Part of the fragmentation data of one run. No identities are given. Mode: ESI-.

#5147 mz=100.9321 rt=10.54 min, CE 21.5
        mass        I [%]
     60.9145            3
    100.9320          100

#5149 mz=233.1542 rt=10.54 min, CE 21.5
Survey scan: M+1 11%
        mass        I [%]
     53.1646            2
     66.4233            2
     66.5205            1
     70.4266           10
     70.4308            4
    104.4969            2
    151.1753            2
    233.1541          100

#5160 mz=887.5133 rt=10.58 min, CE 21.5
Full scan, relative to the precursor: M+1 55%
        mass        I [%]
     68.9942           16
    112.9841          100

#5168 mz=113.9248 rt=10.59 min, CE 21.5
        mass        I [%]
     56.9853            7
     68.9942          100
     69.9975           94
     83.0620            6
     97.9295           10
    113.9248           85

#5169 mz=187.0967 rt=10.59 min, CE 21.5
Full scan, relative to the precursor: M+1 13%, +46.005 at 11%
        mass        I [%]
     55.0310            4
     61.9852            4
    125.0958           45
    133.9628            5
    142.8966            6
    143.8981            9
    158.8921           14
    159.8928           18
    171.9495            4
    177.9706            4
    187.0968          100

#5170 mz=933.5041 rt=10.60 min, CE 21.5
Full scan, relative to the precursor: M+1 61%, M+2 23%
        mass        I [%]
    100.9321           28
    115.9193           61
    158.9744          100
    219.2445            5

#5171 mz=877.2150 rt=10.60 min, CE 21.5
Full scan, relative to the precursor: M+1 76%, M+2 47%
        mass        I [%]
     63.0524           10
     91.0205           95
     96.9585           12
    100.9324            8
    165.0399           83
    223.0276          100
    232.2887            8
    233.0835            9
    239.0592           81
    297.0481           11
    558.1495            9
    658.3258            9
    774.3853           10

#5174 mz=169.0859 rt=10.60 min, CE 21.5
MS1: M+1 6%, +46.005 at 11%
        mass        I [%]
    110.0852            6
    115.8866            7
    125.0587            8
    125.0958          100
    155.8319            6
    162.9137            7
    169.0857           36

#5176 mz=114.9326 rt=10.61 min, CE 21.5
        mass        I [%]
     68.9942           41
     97.9299           11
     99.9243           69
    100.8574            6
    114.9326          100

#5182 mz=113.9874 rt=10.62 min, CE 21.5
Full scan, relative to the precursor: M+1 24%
        mass        I [%]
     68.9942          100
     69.9976           77
     70.0624           49
     75.9035            4
     97.9296            8
    100.0326            5
    103.9329            4
    113.9874           15

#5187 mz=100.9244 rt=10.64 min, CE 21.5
        mass        I [%]
     50.0482            3
    100.9245          100

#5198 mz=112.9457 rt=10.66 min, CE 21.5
        mass        I [%]
     68.9942          100

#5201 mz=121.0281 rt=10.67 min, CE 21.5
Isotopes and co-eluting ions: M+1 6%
        mass        I [%]
     59.9209            2
     60.9564            2
     70.7962           12
     74.6002            2
     81.3653            2
    108.7223            2
    121.0280          100

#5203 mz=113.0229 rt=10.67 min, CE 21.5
        mass        I [%]
     68.9942          100

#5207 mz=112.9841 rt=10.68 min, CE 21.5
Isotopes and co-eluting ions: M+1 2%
        mass        I [%]
     68.9942          100
    112.9841           10

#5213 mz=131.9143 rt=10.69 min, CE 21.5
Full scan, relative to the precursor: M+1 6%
        mass        I [%]
     76.9021            3
     99.9245           12
    100.9323            8
    115.9193          100

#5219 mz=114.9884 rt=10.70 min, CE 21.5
        mass        I [%]
     68.9942           48
     97.9298           12
     99.9242          100
    114.9882            5

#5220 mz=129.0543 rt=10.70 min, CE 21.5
        mass        I [%]
     73.0914          100
     83.9376           89
     85.0277           97
    129.0541           93

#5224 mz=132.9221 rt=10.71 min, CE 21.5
        mass        I [%]
    100.9321            7
    115.9193          100
    116.9193            4
    132.9221           21

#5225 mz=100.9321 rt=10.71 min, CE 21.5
        mass        I [%]
     75.1025            1
     92.8692            1
    100.9321          100

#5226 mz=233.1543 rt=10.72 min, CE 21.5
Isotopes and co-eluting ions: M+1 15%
        mass        I [%]
     82.9328            1
    132.9052            2
    188.9415            2
    203.0968            2
    233.1543          100

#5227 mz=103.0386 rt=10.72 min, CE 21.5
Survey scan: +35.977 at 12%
        mass        I [%]
     57.0331          100
     59.0486           12
     66.9182           11
    100.9242           16
    103.0385           44

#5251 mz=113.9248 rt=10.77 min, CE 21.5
        mass        I [%]
     60.0165            4
     68.9942           97
     69.9976           86
     97.9300            7
    113.9249          100

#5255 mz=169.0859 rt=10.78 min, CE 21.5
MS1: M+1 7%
        mass        I [%]
     71.0485            7
    125.0601            9
    125.0958          100
    169.0860           39

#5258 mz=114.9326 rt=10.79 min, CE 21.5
        mass        I [%]
     68.9942           42
     97.9299            9
     99.9242           65
    102.0810            4
    114.9327          100

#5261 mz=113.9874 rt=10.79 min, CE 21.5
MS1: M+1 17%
        mass        I [%]
     68.9942          100
     69.9976           78
     97.9300            8
    113.9877           20

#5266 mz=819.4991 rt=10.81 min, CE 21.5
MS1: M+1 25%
        mass        I [%]
     79.0460            2
     91.0533            2
     91.0582            6
    118.1148            2
    133.0381            3
    163.9206            3
    165.1354            2
    241.0118            4
    277.2162           11
    279.2320            4
    539.2634            4
    601.2562            3
    819.5021          100

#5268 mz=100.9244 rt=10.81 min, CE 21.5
        mass        I [%]
     55.0638            3
    100.9245          100

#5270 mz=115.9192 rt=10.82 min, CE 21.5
        mass        I [%]
     97.9298            1
     99.9242           11
    115.9193          100

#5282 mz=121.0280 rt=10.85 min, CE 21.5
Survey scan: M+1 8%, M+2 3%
        mass        I [%]
     66.5608            2
     70.7943           13
    118.5893            2
    121.0281          100

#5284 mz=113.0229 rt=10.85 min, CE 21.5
        mass        I [%]
     68.9942          100

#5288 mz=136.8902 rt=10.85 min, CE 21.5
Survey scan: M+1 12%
        mass        I [%]
     93.0331           14
    136.8904          100

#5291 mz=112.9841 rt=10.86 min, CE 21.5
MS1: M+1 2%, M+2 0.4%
        mass        I [%]
     68.9942          100
    112.9841           11

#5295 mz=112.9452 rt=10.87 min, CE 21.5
        mass        I [%]
     68.9942          100

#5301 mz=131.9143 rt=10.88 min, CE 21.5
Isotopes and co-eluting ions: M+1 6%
        mass        I [%]
     71.1887           12
     71.1928            7
     99.9243           14
    100.9323            3
    115.9193          100

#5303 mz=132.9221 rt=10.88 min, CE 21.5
        mass        I [%]
    100.9322            7
    115.9193          100
    116.9191            4
    132.9220           22

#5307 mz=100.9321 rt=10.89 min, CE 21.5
        mass        I [%]
     59.0445            1
     74.9882            1
    100.9320          100

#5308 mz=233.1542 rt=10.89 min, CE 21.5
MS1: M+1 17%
        mass        I [%]
     97.0278            2
    174.1463            2
    188.9413            2
    189.8644            2
    218.9899            2
    233.1542          100

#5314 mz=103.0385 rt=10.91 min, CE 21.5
        mass        I [%]
     57.0330          100
     59.0485           18
    100.9243           20
    103.0384           37

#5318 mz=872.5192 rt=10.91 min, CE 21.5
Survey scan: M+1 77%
        mass        I [%]
    100.9322           13
    115.9192           38
    158.9743          100
    440.5352            3

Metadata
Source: Solanum lycopersicum
Acquired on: Thermo Q Exactive Plus Orbitrap
Study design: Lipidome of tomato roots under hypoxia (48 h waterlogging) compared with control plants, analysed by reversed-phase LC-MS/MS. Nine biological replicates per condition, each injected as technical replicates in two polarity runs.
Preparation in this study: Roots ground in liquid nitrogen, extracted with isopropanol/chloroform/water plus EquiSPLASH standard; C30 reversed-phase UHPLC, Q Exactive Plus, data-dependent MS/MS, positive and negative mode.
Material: roots
Treatment: hypoxia (48 h waterlogging)
Strain: Moneymaker
Extract: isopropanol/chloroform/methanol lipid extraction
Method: C30 reversed phase, negative mode
Dataset: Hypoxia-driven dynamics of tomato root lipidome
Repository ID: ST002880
